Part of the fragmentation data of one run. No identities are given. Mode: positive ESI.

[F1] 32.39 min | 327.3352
# Intense (over 25%)
250.9906
# Moderate (5 to 25%)
175.0057, 255.1329, 267.1870, 281.2915, 309.1920, 310.1807
# Faint (up to 5%)
127.1430, 133.0565, 183.0357, 215.1375, 239.2979, 268.2781, 299.2962

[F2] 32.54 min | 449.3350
# Intense (over 25%)
109.0749, 109.1010, 123.1156, 128.9535, 168.1384, 185.1633, 206.8277, 361.3268, 394.0756, 408.8108, 414.1771, 431.2956

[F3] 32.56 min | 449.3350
# Intense (over 25%)
431.3150
# Moderate (5 to 25%)
316.2344, 389.3204, 391.0886, 404.2572, 406.1225, 407.2631, 413.3379, 414.4527, 432.4448
# Faint (up to 5%)
109.0182, 155.1322, 185.1581, 197.2062, 235.1728, 291.2764, 305.2143, 345.9875, 388.1993, 403.2578, 405.3709, 429.8624

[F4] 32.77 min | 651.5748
# Intense (over 25%)
280.3100, 296.2150, 354.2410, 593.4844
# Moderate (5 to 25%)
158.0714, 173.0746, 186.1645, 209.1661, 256.1719, 314.3206, 341.2778, 355.2013, 416.3517, 465.4389, 566.0965, 575.6268, 595.3497, 633.4642, 634.4647
# Faint (up to 5%)
194.9492, 293.2136, 517.5022

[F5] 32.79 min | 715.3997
# Intense (over 25%)
603.2762, 659.3391, 715.4005
# Moderate (5 to 25%)
547.2145

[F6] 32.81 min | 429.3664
# Intense (over 25%)
98.9839
# Moderate (5 to 25%)
149.0443, 208.9523, 341.0163, 359.0274, 412.2756
# Faint (up to 5%)
206.0724, 346.2292

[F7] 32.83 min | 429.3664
# Intense (over 25%)
318.8940
# Moderate (5 to 25%)
208.9280, 341.1008, 412.2985
# Faint (up to 5%)
297.2190, 319.9597

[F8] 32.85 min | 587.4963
# Intense (over 25%)
376.2162, 393.4042, 416.3150, 417.3154, 502.0325, 503.2278, 524.4766, 542.3226, 569.4489, 570.5444, 587.5000
# Moderate (5 to 25%)
375.3546, 428.2284, 452.2420, 475.3502, 489.3795, 506.4272, 527.1878, 529.5151, 549.9728, 552.2690, 555.7462

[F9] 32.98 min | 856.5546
# Intense (over 25%)
184.0726, 769.4711
# Moderate (5 to 25%)
207.9988, 463.2088, 465.2328, 541.9839, 552.4054, 603.6770, 766.2687
# Faint (up to 5%)
104.9064, 105.0842, 117.9349, 337.6848, 579.4407, 785.6375

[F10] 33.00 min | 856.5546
# Intense (over 25%)
769.4905, 838.5997
# Moderate (5 to 25%)
477.2794, 572.2466, 671.4913, 715.6110, 770.6240, 798.4825, 812.0345, 813.1437, 824.5778
# Faint (up to 5%)
550.2123, 570.2937, 663.0632, 704.4891, 753.6410, 797.5797, 800.4506, 820.5280, 826.7963, 829.0056, 839.6740

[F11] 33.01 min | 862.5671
# Intense (over 25%)
107.0490, 163.1111, 207.9973, 219.1739, 220.1765, 721.5005, 775.5183
# Moderate (5 to 25%)
120.9660, 164.1149, 184.0729, 213.0944, 249.9706, 421.6620, 443.2542, 486.2254, 487.2278, 593.2640, 655.5644, 677.5460, 756.7644, 810.0604, 819.4781

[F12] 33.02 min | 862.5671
# Intense (over 25%)
592.2349, 593.2396, 775.5952, 819.3666
# Moderate (5 to 25%)
207.9962, 219.0752, 486.2623, 498.2712, 499.2524, 591.4218, 648.0464, 649.2576, 655.6651, 677.6056, 721.5352, 739.5518, 826.6772, 844.5756
# Faint (up to 5%)
640.5060, 776.6615, 803.5865, 820.2386

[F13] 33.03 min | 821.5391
# Intense (over 25%)
184.0727, 384.1509, 603.3203
# Moderate (5 to 25%)
185.0765, 369.7595, 385.1544, 602.3177, 637.6052
# Faint (up to 5%)
95.0446, 138.9751, 180.8839, 310.1443, 329.2707, 376.2719, 448.4737, 471.5342, 490.3042, 516.6117, 593.4406, 623.9426, 674.9997, 791.2888

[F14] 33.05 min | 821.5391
# Intense (over 25%)
602.3552, 603.3533, 821.5292
# Moderate (5 to 25%)
384.2581, 385.1848, 636.8003, 680.5969, 737.2932, 763.5072, 777.5231, 778.4910, 803.7426
# Faint (up to 5%)
184.1866, 455.1680, 652.3964, 688.1152, 698.0931, 736.5376, 739.4989, 750.4928, 761.2599, 802.0240

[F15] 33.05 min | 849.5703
# Intense (over 25%)
219.1731, 350.1695
# Moderate (5 to 25%)
184.0722, 236.8743
# Faint (up to 5%)
141.0773, 159.2048, 186.9596, 217.7793, 270.1089, 347.1379, 403.1445, 415.7471, 427.0539, 479.5759, 503.3788, 516.9487, 639.1640, 645.0482, 695.5681, 790.4799

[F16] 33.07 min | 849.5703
# Intense (over 25%)
350.1490, 568.2805, 786.4403
# Moderate (5 to 25%)
219.0999, 664.6361, 762.6476, 831.5554
# Faint (up to 5%)
342.1574, 565.3312, 569.0169, 705.8894, 708.7249, 712.4688, 791.1858, 805.4159, 806.4963, 832.6141

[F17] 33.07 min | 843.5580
# Intense (over 25%)
219.1735, 334.1748
# Moderate (5 to 25%)
184.0717
# Faint (up to 5%)
130.1036, 139.0072, 188.9907, 208.1939, 240.1614, 256.8190, 268.8331, 329.6777, 449.4820, 480.0529, 535.9134

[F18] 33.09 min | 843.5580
# Intense (over 25%)
219.1424, 552.3102, 702.6655, 770.6184, 825.6589
# Moderate (5 to 25%)
334.1910, 482.1286, 658.7234, 679.1598, 720.6575, 745.4913, 758.0006, 758.7921, 775.2294, 783.6365, 784.4458, 785.4409, 798.2190, 799.2345, 800.6179, 807.6780, 826.5697

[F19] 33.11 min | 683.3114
# Intense (over 25%)
638.3379
# Moderate (5 to 25%)
326.3467, 480.3027, 498.3855, 563.6570, 598.3974, 615.7440, 623.1366, 637.2859, 664.5361, 665.3937, 666.4807
# Faint (up to 5%)
282.7650, 307.2448, 309.2093, 321.1898, 383.8170, 392.3303, 398.4829, 503.6622, 542.1914, 674.4142

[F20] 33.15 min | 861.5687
# Intense (over 25%)
107.0488, 163.1110, 219.1732
# Moderate (5 to 25%)
184.0730, 207.9982, 213.0895, 227.1985, 255.2318, 380.1826, 486.2222, 498.2205, 592.2617
# Faint (up to 5%)
128.9503, 198.8607, 283.2588, 546.2532, 617.9465, 763.1141, 772.8487, 774.5032, 782.6783, 852.0823

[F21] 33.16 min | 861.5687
# Intense (over 25%)
592.2740
# Moderate (5 to 25%)
498.2726, 647.4467, 648.3514, 676.4272
# Faint (up to 5%)
213.0208, 219.0769, 283.2521, 486.2207, 643.3760, 704.4478, 774.4021, 843.6379, 844.6643, 852.8152

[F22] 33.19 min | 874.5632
# Intense (over 25%)
689.6826, 760.5840, 787.5892, 815.4922, 830.8994, 856.6104
# Moderate (5 to 25%)
184.1076, 282.1671, 609.7958, 688.5605, 702.4685, 718.6807, 776.5468, 789.4279, 791.4462, 814.8481, 818.5986, 831.7480, 842.5770, 844.1462, 857.4824, 864.2150

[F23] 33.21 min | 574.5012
# Intense (over 25%)
95.0845, 106.8724, 128.9529, 170.1181, 366.1871, 385.3318, 439.3749
# Moderate (5 to 25%)
101.0400, 203.0570, 256.9267, 268.2806, 457.4590, 506.8004

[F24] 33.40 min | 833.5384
# Intense (over 25%)
592.3846, 648.2972, 746.6434, 789.5364, 799.5640, 815.6241
# Moderate (5 to 25%)
356.3486, 527.2109, 576.3779, 637.4659, 657.2980, 692.6017, 704.4641, 735.5645, 744.4667, 747.4789, 748.5067, 760.4766, 762.0739, 770.5154, 774.5974, 796.8199

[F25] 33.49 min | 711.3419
# Intense (over 25%)
364.2861, 449.2296, 511.4878, 526.5875, 587.6381, 591.4879, 612.6702, 613.7720, 625.8469, 647.6783, 652.2732, 652.9758, 655.4373, 666.4514, 667.5780, 692.8964, 693.8634, 694.8201
# Moderate (5 to 25%)
423.5010, 483.3896, 496.4982, 649.6160

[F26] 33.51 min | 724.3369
# Intense (over 25%)
625.5754, 626.4530
# Moderate (5 to 25%)
367.2701, 419.3459, 466.3071, 522.9380, 569.1123, 570.2963, 581.1333, 584.6840, 600.5104, 603.4823, 627.9760, 639.2212, 660.5521, 661.5382, 663.5417, 665.5736, 679.3575, 680.3228, 681.4474, 706.4999

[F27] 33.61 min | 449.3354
# Intense (over 25%)
155.0096, 171.1514, 338.1434, 431.2979
# Moderate (5 to 25%)
96.8916, 108.0712, 116.0935, 201.7855, 236.8185, 397.7868

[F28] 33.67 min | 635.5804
# Intense (over 25%)
280.2512, 559.7280, 617.5010, 618.5228
# Moderate (5 to 25%)
263.1616, 282.7821, 347.2172, 411.3018, 413.1170, 496.3465, 509.6628, 516.1172, 551.1674, 553.3807, 561.5577, 563.4630, 575.4954, 577.3428, 579.2429, 591.1979, 597.3551, 619.5207

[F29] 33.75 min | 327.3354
# Intense (over 25%)
98.9840, 153.0695, 233.0356, 251.0460
# Moderate (5 to 25%)
95.0855, 152.0613, 164.9205, 171.0802, 174.9922, 215.0251, 215.0707, 228.0924, 229.1005, 234.0403, 309.0661
# Faint (up to 5%)
96.0108, 109.1011, 128.9526, 144.9276, 157.1634, 241.2513, 252.0511

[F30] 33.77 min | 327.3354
# Intense (over 25%)
250.9531, 281.1965
# Moderate (5 to 25%)
174.9581, 267.2543, 309.2732
# Faint (up to 5%)
83.0681, 229.1752, 241.2607, 253.1253, 255.2526, 259.2559, 268.2071, 271.1539, 273.1996, 285.1598, 299.1161, 310.2935

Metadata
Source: Mus musculus
Acquired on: LTQ Orbitrap Velos
Treatment: mock (PBS)
Time: 6 days
Strain: C57BL/6J
Method: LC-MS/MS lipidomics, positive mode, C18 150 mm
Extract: MPLEx chloroform/methanol, lipid phase
Material: brain cortex
Project: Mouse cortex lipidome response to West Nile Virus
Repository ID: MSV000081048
